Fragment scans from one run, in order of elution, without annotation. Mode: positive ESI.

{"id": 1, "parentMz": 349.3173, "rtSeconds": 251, "mz": [97.0786,98.0279,183.1012,223.1339,234.1154,258.2428,264.0406,277.2158,293.2109,294.1726,294.2101,307.1490,308.1018,309.0456], "intensity": [64,76,73,54,64,69,55,52,100,64,54,63,81,64]}

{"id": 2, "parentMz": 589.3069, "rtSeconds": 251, "mz": [86.9042,177.1094,221.1320,279.8394,351.2032,352.2071,368.7314,374.7280,385.2477,567.0851,570.9680,587.0081,587.5772,587.7605], "intensity": [74,89,76,84,91,77,77,80,74,76,100,81,81,76]}

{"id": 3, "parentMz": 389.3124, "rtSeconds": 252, "mz": [105.0324,111.0461,155.0712,156.0738,173.0767,193.0557,233.0842,261.0836,291.1460,345.0916,345.1618,349.0992,387.2336,387.3085], "intensity": [77,95,100,87,72,66,75,98,67,66,75,67,98,77]}

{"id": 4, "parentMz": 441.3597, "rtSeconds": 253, "mz": [131.0509,143.1071,145.0993,153.0605,175.0701,243.0717,271.0611,296.0985,341.2321,364.2056,399.0945,406.2221,421.2726,439.2540], "intensity": [66,66,78,88,68,74,79,71,71,74,85,74,100,71]}

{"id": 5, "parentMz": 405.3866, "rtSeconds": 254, "mz": [115.9068,162.0666,171.1116,217.1435,217.1754,227.1239,236.0462,245.1367,369.2205,384.1308,387.2364,388.2341,389.1787,403.2049], "intensity": [28,25,24,48,26,41,27,47,35,24,100,31,25,27]}

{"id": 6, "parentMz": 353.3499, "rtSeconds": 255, "mz": [109.0779,130.1208,131.0007,131.0508,135.0005,137.0964,150.0935,179.1082,236.1746,240.1022,289.2914,322.1168,335.1897,351.2118], "intensity": [65,42,47,52,44,57,45,42,48,58,46,52,100,80]}

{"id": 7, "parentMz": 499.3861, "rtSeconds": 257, "mz": [155.1033,175.1405,189.0992,215.1064,225.2005,243.0831,251.1629,309.2155,313.1541,345.1771,437.2775,445.2993,459.1833,480.2411], "intensity": [97,82,88,92,80,92,87,85,80,80,80,85,100,87]}

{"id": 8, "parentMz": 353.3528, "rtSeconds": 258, "mz": [105.0728,181.1025,183.0277,195.0979,208.9377,264.1105,285.0584,288.2186,303.1742,323.0916,335.1487,351.2013,351.2538,351.6604], "intensity": [63,55,62,64,58,58,51,38,46,49,40,100,37,41]}

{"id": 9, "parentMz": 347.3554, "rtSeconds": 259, "mz": [129.0128,137.0611,151.1091,156.8124,167.1132,234.0170,247.1989,289.1519,292.1951,299.1204,307.2628,313.2282,331.3166,345.1902], "intensity": [81,93,93,71,73,83,68,100,64,81,81,83,73,71]}

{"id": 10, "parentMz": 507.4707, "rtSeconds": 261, "mz": [177.1214,201.1170,221.1394,232.1639,251.0956,286.1753,288.8544,295.1963,317.1392,328.1370,358.8884,385.0979,505.2453,505.2826], "intensity": [52,50,100,43,46,44,46,50,43,48,45,43,57,86]}

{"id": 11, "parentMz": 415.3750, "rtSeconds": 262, "mz": [180.0730,187.0990,191.0803,214.8118,217.0809,227.1297,249.0764,263.1187,281.1912,296.0822,324.1118,329.2478,383.2059,413.1369], "intensity": [43,48,46,48,41,100,38,37,40,42,41,38,39,41]}

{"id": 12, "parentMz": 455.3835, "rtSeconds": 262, "mz": [133.0930,137.0937,213.0741,235.0713,237.1413,303.1604,365.2264,405.2946,439.2773,448.2520,453.1440,453.1978,453.2215,453.2755], "intensity": [83,65,76,64,65,74,62,62,68,67,61,68,65,100]}

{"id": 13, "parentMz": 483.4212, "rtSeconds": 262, "mz": [123.0419,131.0686,137.1030,197.1518,252.0751,267.1682,269.1371,297.1480,323.1426,398.2189,430.1249,438.2519,446.2447,481.2414], "intensity": [71,65,76,69,74,68,81,68,71,67,100,78,76,93]}

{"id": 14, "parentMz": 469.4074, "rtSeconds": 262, "mz": [121.0591,123.0839,169.0790,199.1266,209.0442,212.8157,225.1110,299.1408,323.0916,363.1871,365.1580,449.2047,467.2560,467.2995], "intensity": [59,67,67,58,100,58,64,70,59,67,62,56,86,93]}

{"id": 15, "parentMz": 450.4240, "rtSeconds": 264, "mz": [171.0968,172.1098,227.1233,245.1362,245.1635,267.1271,276.1922,396.0979,397.2155,397.2473,415.2291,416.2413,417.2116,448.3118], "intensity": [35,35,59,100,32,35,33,32,36,33,49,67,32,35]}

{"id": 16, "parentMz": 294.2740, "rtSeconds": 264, "mz": [123.0463,140.0361,158.0736,160.1323,175.1092,195.1011,211.9866,212.2098,217.1194,220.9923,233.1140,234.0751,279.1932,292.2091], "intensity": [18,100,19,62,17,19,21,20,14,14,17,16,18,15]}

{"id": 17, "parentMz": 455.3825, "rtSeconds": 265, "mz": [108.0785,145.0943,163.1120,190.0648,239.1171,240.1251,241.0806,246.0994,249.0897,303.1717,353.2417,408.2094,418.2348,453.2245], "intensity": [70,65,63,68,100,77,62,77,76,82,72,66,68,96]}

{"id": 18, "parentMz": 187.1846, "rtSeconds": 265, "mz": [91.0520,105.9316,110.9710,121.0463,149.9522,163.9390,182.1248], "intensity": [80,65,25,100,73,58,62]}

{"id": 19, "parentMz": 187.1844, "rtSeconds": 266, "mz": [87.0226,96.9351,121.0723,147.0758,153.0157,161.0571,162.0055,163.1142,183.9254,185.1093], "intensity": [64,72,78,100,71,29,53,88,14,90]}

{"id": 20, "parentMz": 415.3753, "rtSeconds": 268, "mz": [107.0464,118.0869,134.0817,167.0670,214.8645,227.1255,264.1011,265.1499,299.1516,345.0869,377.2000,381.1445,387.1351,397.2102], "intensity": [81,78,81,100,79,83,83,83,84,79,78,75,78,95]}

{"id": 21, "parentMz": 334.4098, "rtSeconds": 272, "mz": [87.0634,95.0828,149.0953,183.1786,201.1366,243.0460,277.1318,278.2128,300.2261,301.1060,314.2363,315.1182,319.2013,332.1175], "intensity": [71,79,69,69,83,71,79,72,100,71,78,81,72,71]}

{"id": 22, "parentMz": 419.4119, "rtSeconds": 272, "mz": [109.1026,189.9927,212.1344,222.0642,266.1065,268.0479,321.1667,341.2014,357.0923,363.1455,385.2226,400.2747,401.2539,417.1528], "intensity": [49,52,61,47,47,56,52,52,57,60,49,51,100,48]}

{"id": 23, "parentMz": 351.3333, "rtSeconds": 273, "mz": [137.0963,173.1190,203.1031,208.0619,211.1358,223.1304,249.1366,255.1083,265.9868,291.0301,291.1998,295.2479,304.1320,349.1967], "intensity": [33,38,43,38,44,32,38,31,33,33,56,36,36,100]}

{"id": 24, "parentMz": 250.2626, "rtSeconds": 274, "mz": [99.1261,137.0567,147.0760,152.9495,165.1283,180.0734,232.1702,234.9986,248.1327], "intensity": [87,30,100,43,89,92,53,77,91]}

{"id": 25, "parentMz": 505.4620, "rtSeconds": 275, "mz": [103.0535,164.0488,181.0900,209.1200,243.1152,280.1424,301.2281,389.2771,391.1600,444.1389,445.2258,485.2801,487.3207,503.2730], "intensity": [46,49,61,39,42,51,39,55,39,38,48,43,47,100]}

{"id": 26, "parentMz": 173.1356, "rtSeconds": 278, "mz": [130.0053,130.9691,148.9745,150.0061], "intensity": [26,100,68,72]}

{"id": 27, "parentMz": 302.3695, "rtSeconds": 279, "mz": [109.1092,131.0465,135.0817,151.0021,169.0099,183.1683,233.1147,236.2381,237.2377,248.2325,264.1570,266.2460,272.2650,285.2621], "intensity": [18,20,21,20,24,18,22,26,16,20,20,100,17,23]}

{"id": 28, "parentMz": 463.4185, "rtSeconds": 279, "mz": [195.0711,229.0462,261.1577,267.0888,271.0678,327.1656,339.1182,362.9347,374.1388,402.1617,423.8111,428.3046,450.7559,461.2426], "intensity": [54,63,59,63,62,68,55,67,66,79,55,67,72,100]}

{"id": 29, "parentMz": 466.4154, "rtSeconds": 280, "mz": [123.0403,177.0505,191.0702,209.0768,215.0753,217.1288,249.1089,272.2256,390.1178,396.1505,401.8544,431.2832,449.2567,453.2732], "intensity": [92,78,100,99,78,83,78,84,78,75,84,88,75,78]}

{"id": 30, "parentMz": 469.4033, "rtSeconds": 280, "mz": [118.0787,119.0863,137.0547,173.0907,191.0702,193.0835,204.9540,233.1573,257.1823,261.1321,271.0908,351.1212,360.1651,466.2398], "intensity": [66,58,68,70,59,62,61,59,57,57,57,61,66,100]}

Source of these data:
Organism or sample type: Homo sapiens
Instrument: maXis
Preparation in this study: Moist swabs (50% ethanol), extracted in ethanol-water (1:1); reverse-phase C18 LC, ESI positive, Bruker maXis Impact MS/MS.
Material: skin swab
Extract: ethanol-water (1:1)
Clinical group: healthy
Method: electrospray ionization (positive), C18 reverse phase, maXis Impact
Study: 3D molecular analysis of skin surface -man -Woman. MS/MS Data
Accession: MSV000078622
